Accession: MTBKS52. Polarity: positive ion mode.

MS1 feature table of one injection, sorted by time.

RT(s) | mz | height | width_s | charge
576 | 112.964 | 1.4e1 | 3 | -
578 | 185.984 | 1.7e1 | 5 | -
578 | 182.985 | 2.7e1 | 7 | -
579 | 110.019 | 3.4e1 | 24 | -
579 | 184.988 | 1.7e1 | 3 | -
580 | 159.971 | 1.7e1 | 6 | -
580 | 100.012 | 1.0e1 | 11 | -
580 | 143.962 | 1.7e1 | 5 | -
581 | 112.960 | 1.2e1 | 6 | -
582 | 201.011 | 2.1e1 | 7 | -
582 | 258.897 | 1.2e1 | 4 | -
583 | 155.004 | 3.3e1 | 8 | -
583 | 139.990 | 2.9e1 | 8 | -
583 | 140.991 | 1.3e1 | 4 | -
585 | 182.983 | 2.3e1 | 3 | -
585 | 194.122 | 1.1e1 | 4 | -
586 | 143.956 | 1.7e1 | 4 | -
586 | 102.092 | 1.8e1 | 12 | -
587 | 112.969 | 1.1e1 | 3 | -
589 | 155.000 | 3.0e1 | 9 | -
589 | 159.970 | 1.5e1 | 5 | -
589 | 113.015 | 9.8e0 | 5 | -
590 | 115.969 | 2.0e1 | 8 | -
590 | 112.519 | 1.4e1 | 24 | -
590 | 241.887 | 2.0e1 | 6 | -
592 | 130.967 | 3.5e1 | 4 | -
592 | 130.011 | 1.2e1 | 5 | -
595 | 143.961 | 1.6e1 | 5 | -
595 | 201.011 | 2.4e1 | 19 | -
595 | 112.959 | 1.5e1 | 3 | -
596 | 110.020 | 3.8e1 | 19 | -
596 | 145.972 | 1.0e1 | 8 | -
596 | 172.000 | 1.0e1 | 6 | -
597 | 158.002 | 1.4e1 | 4 | -
597 | 100.013 | 1.0e1 | 8 | -
598 | 102.092 | 1.4e1 | 5 | -
598 | 185.987 | 1.5e1 | 11 | -
599 | 111.984 | 1.7e1 | 15 | -
599 | 114.972 | 1.3e1 | 5 | -
599 | 415.219 | 3.7e1 | 8 | -
599 | 186.962 | 3.4e1 | 3 | -
599 | 115.965 | 2.3e1 | 7 | -
600 | 143.965 | 2.3e1 | 4 | -
600 | 111.521 | 2.3e1 | 40 | -
600 | 102.089 | 1.5e1 | 4 | -
600 | 130.971 | 4.5e1 | 8 | -
601 | 113.018 | 1.5e1 | 18 | -
601 | 461.280 | 1.5e1 | 6 | -
601 | 139.987 | 2.5e1 | 5 | -
602 | 184.993 | 1.9e1 | 6 | -
602 | 158.007 | 1.4e1 | 4 | -
602 | 169.975 | 1.3e1 | 4 | -
602 | 460.275 | 2.2e1 | 13 | -
602 | 142.971 | 1.1e1 | 6 | -
603 | 446.264 | 2.0e1 | 8 | -
603 | 258.897 | 1.0e1 | 7 | -
603 | 112.964 | 1.4e1 | 4 | -
604 | 140.994 | 1.2e1 | 3 | -
604 | 110.022 | 2.9e1 | 5 | -
604 | 460.275 | 2.2e1 | 13 | -
604 | 143.963 | 2.1e1 | 20 | -
606 | 155.002 | 2.4e1 | 5 | -
606 | 191.186 | 1.0e1 | 5 | -
607 | 142.961 | 1.0e1 | 4 | -
608 | 130.971 | 3.4e1 | 13 | -
608 | 318.313 | 1.8e1 | 3 | -
609 | 117.961 | 9.2e0 | 3 | -
609 | 186.962 | 3.3e1 | 4 | -
609 | 111.981 | 2.1e1 | 8 | -
610 | 139.992 | 3.1e1 | 20 | -
610 | 415.212 | 3.0e1 | 5 | -
610 | 184.992 | 2.0e1 | 4 | -
610 | 460.282 | 1.8e1 | 7 | -
610 | 102.092 | 1.6e1 | 8 | -
611 | 201.013 | 1.7e1 | 3 | -
611 | 141.002 | 1.2e1 | 5 | -
612 | 112.960 | 1.3e1 | 4 | -
612 | 142.967 | 1.2e1 | 3 | -
613 | 112.519 | 1.1e1 | 6 | -
613 | 158.004 | 1.8e1 | 8 | -
613 | 191.184 | 1.5e1 | 4 | -
614 | 677.379 | 2.7e1 | 3 | -
614 | 779.307 | 1.3e1 | 5 | -
614 | 366.150 | 5.9e1 | 6 | -
614 | 705.855 | 2.0e1 | 3 | -
614 | 297.248 | 1.2e1 | 8 | -
615 | 731.296 | 5.8e1 | 16 | -
615 | 569.243 | 3.0e1 | 5 | -
615 | 696.402 | 2.2e1 | 4 | -
615 | 661.382 | 1.2e1 | 3 | -
616 | 695.408 | 5.9e1 | 15 | -
616 | 677.387 | 3.2e1 | 4 | -
616 | 112.525 | 1.3e1 | 2 | -
616 | 285.117 | 1.1e1 | 4 | -
616 | 130.968 | 2.6e1 | 5 | -
617 | 705.836 | 3.1e1 | 5 | -
617 | 155.003 | 3.0e1 | 7 | -
617 | 706.328 | 1.8e1 | 4 | -
617 | 135.121 | 1.6e1 | 10 | -
617 | 499.307 | 1.0e1 | 6 | -
